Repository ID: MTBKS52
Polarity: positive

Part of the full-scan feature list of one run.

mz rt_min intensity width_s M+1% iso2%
130.967 12.30 2.1e1 10 - -
223.992 12.30 1.6e1 4 - -
480.317 12.30 1.3e1 3 - -
171.985 12.30 5.1e0 7 - -
113.511 12.30 4.1e0 8 - -
111.942 12.30 4.1e0 5 - -
151.944 12.31 4.1e0 5 - -
101.070 12.32 1.4e1 8 - -
144.975 12.32 8.4e0 5 - -
128.954 12.35 2.2e1 15 - -
156.987 12.35 1.5e1 8 - -
579.307 12.35 8.1e0 4 - -
145.960 12.36 2.0e1 13 - -
112.089 12.36 4.6e0 5 - -
147.931 12.36 4.1e0 3 - -
124.964 12.36 4.1e0 3 - -
112.963 12.37 1.4e1 4 - -
143.962 12.38 3.5e1 15 - -
481.314 12.38 7.1e0 9 - -
242.887 12.39 5.5e0 4 - -
171.998 12.39 5.1e0 5 - -
130.011 12.40 6.1e0 6 - -
679.418 12.41 5.9e0 5 - -
159.964 12.42 1.0e1 4 - -
314.899 12.42 5.1e0 4 - -
100.012 12.43 2.0e1 32 - -
102.028 12.44 1.0e1 5 - -
142.990 12.44 8.1e0 3 - -
102.098 12.44 6.1e0 2 - -
110.520 12.44 6.1e0 6 - -
101.012 12.45 5.0e0 4 - -
223.994 12.46 1.6e1 5 - -
114.078 12.46 7.7e0 7 - -
102.508 12.46 6.1e0 5 - -
125.964 12.46 1.1e1 6 - -
112.454 12.46 4.1e0 4 - -
153.959 12.47 1.2e1 5 - -
496.352 12.47 7.1e0 4 - -
524.375 12.47 5.1e0 4 - -
270.888 12.47 5.1e0 4 - -
126.979 12.48 6.1e0 5 - -
279.166 12.49 8.1e0 5 - -
117.960 12.50 1.0e1 5 - -
101.507 12.50 9.1e0 3 - -
149.022 12.51 2.3e1 6 - -
101.071 12.51 1.6e1 8 - -
110.970 12.51 4.4e0 5 - -
223.989 12.52 1.5e1 4 - -
429.319 12.52 6.1e0 4 - -
115.965 12.53 2.4e1 13 - -
108.962 12.53 6.1e0 5 - -
140.995 12.54 2.5e1 13 - -
142.989 12.55 1.8e1 6 - -
156.988 12.56 1.3e1 6 - -
100.959 12.57 6.1e0 4 - -
187.974 12.57 6.1e0 7 - -
110.966 12.57 4.1e0 5 - -
223.987 12.58 1.9e1 8 - -
140.958 12.58 1.2e1 6 - -
113.014 12.59 2.8e1 10 - -
128.950 12.59 1.7e1 9 - -
112.399 12.59 5.1e0 3 - -
114.019 12.60 6.1e0 10 - -
205.084 12.60 5.1e0 6 - -
245.877 12.61 1.3e1 8 - -
109.021 12.61 5.1e0 8 - -
114.969 12.62 6.1e0 5 - -
141.993 12.62 1.8e1 4 - -
473.342 12.62 8.1e0 4 - -
159.975 12.62 7.1e0 3 - -
166.978 12.62 4.1e0 6 - -
113.964 12.63 3.2e1 11 - -
130.006 12.63 7.1e0 9 - -
258.872 12.63 5.1e0 4 - -
241.887 12.64 2.0e1 3 - -
101.508 12.66 1.3e1 16 - -
142.994 12.66 1.3e1 5 - -
137.965 12.66 1.0e1 4 - -
140.960 12.67 1.6e1 6 - -
128.950 12.67 1.6e1 5 - -
468.400 12.67 1.3e1 5 - -
130.963 12.67 1.0e1 4 - -
167.990 12.67 8.6e0 5 - -
240.884 12.67 4.1e0 5 - -
125.965 12.68 7.1e0 7 - -
102.129 12.68 9.1e0 11 - -
242.888 12.68 7.8e0 5 - -
101.067 12.69 1.3e1 7 - -
408.358 12.69 4.1e0 5 - -
182.968 12.70 3.4e1 6 - -
141.958 12.71 5.0e1 6 - -
113.018 12.71 2.6e1 4 - -
407.344 12.71 7.1e0 5 - -
155.001 12.71 6.3e0 3 - -
243.889 12.72 1.9e1 6 - -
158.001 12.73 1.2e1 6 - -
101.013 12.73 8.1e0 3 - -
153.953 12.73 6.1e0 4 - -
112.971 12.74 7.1e0 4 - -
171.992 12.74 4.1e0 5 - -
622.374 12.75 4.1e0 4 - -
169.984 12.76 1.0e1 5 - -
108.965 12.76 6.1e0 4 - -
143.958 12.77 3.6e1 4 - -
337.277 12.77 2.4e1 4 - -
223.984 12.77 1.7e1 5 - -
165.982 12.77 1.5e1 4 - -
186.997 12.77 1.1e1 4 - -
102.125 12.77 6.7e0 4 - -
115.968 12.78 2.7e1 22 - -
100.009 12.78 1.8e1 6 - -
284.914 12.78 1.3e1 6 - -
178.990 12.79 1.2e1 5 - -
147.960 12.79 6.1e0 2 - -
124.961 12.79 7.1e0 4 - -
114.076 12.79 6.1e0 6 - -
114.970 12.79 5.1e0 4 - -
102.508 12.79 4.7e0 10 - -
812.465 12.80 8.1e0 4 - -
243.885 12.81 3.4e1 6 - -
128.954 12.81 1.8e1 8 - -
143.962 12.82 3.9e1 5 - -
256.918 12.82 1.0e1 3 - -
267.905 12.82 5.1e0 6 - -
125.973 12.83 1.2e1 6 - -
110.977 12.83 4.1e0 4 - -
184.983 12.84 4.5e1 4 - -
126.966 12.85 6.1e0 4 - -
112.113 12.85 4.6e0 4 - -
111.521 12.86 4.4e1 15 - -
679.418 12.86 4.1e0 4 - -
140.998 12.87 3.5e1 3 - -
243.891 12.87 2.4e1 5 - -
100.012 12.87 1.8e1 3 - -
153.949 12.87 6.1e0 5 - -
158.962 12.89 3.9e1 7 - -
195.994 12.89 8.1e0 5 - -
111.877 12.89 5.1e0 4 - -
114.513 12.89 4.1e0 3 - -
890.585 12.90 1.0e1 4 - -
130.009 12.90 8.1e0 4 - -
109.529 12.90 4.2e0 5 - -
186.970 12.91 3.9e1 6 - -
145.954 12.91 1.9e1 4 - -
101.069 12.91 1.4e1 4 - -
895.487 12.91 1.3e1 4 - -
112.962 12.92 9.9e0 2 - -
187.977 12.92 5.1e0 4 - -
137.964 12.93 1.1e1 3 - -
130.965 12.93 1.1e1 4 - -
286.897 12.93 7.5e0 4 - -
711.466 12.94 2.9e1 4 - -
144.980 12.94 9.1e0 4 - -
110.519 12.94 6.1e0 8 - -
158.966 12.95 4.5e1 9 - -
243.881 12.95 2.9e1 7 - -
128.952 12.95 1.3e1 5 - -
429.317 12.95 1.1e1 3 - -
156.995 12.96 9.1e0 5 - -
464.196 12.96 4.4e0 3 - -
182.190 12.96 4.1e0 4 - -
140.996 12.97 3.5e1 15 - -
101.506 12.97 1.0e1 5 - -
112.518 12.98 3.4e1 14 - -
140.958 12.98 1.1e1 4 - -
178.989 12.99 8.1e0 7 - -
111.521 13.00 5.0e1 28 - -
142.996 13.00 1.1e1 6 - -
531.400 13.01 3.7e1 5 - -
156.986 13.01 1.4e1 5 - -
126.967 13.01 8.1e0 4 - -
713.456 13.01 5.1e0 7 - -
143.961 13.01 4.5e1 13 - -
241.884 13.02 2.3e1 3 - -
466.724 13.03 9.1e0 3 - -
873.505 13.05 3.0e1 5 - -
549.415 13.05 2.5e1 11 - -
154.984 13.05 1.8e1 5 - -
101.072 13.05 1.8e1 9 - -
114.012 13.05 1.2e1 6 - -
130.971 13.05 9.1e0 4 - -
128.951 13.06 1.2e1 2 - -
256.919 13.06 1.5e1 9 - -
531.411 13.07 4.2e1 9 - -
465.215 13.07 3.4e1 7 - -
115.965 13.08 3.1e1 13 - -
114.067 13.08 7.1e0 6 - -
466.222 13.09 2.2e1 7 - -
465.711 13.09 1.6e1 6 - -
550.412 13.09 9.1e0 3 - -
341.353 13.10 4.6e0 3 - -
873.518 13.11 2.3e1 5 - -
891.536 13.11 1.2e1 4 - -
711.460 13.12 2.8e1 4 - -
101.073 13.12 1.7e1 8 - -
154.962 13.12 1.6e1 4 - -
101.965 13.12 6.2e0 3 - -
169.983 13.12 6.1e0 4 - -
113.962 13.12 2.4e1 3 - -
142.991 13.12 2.0e1 3 - -
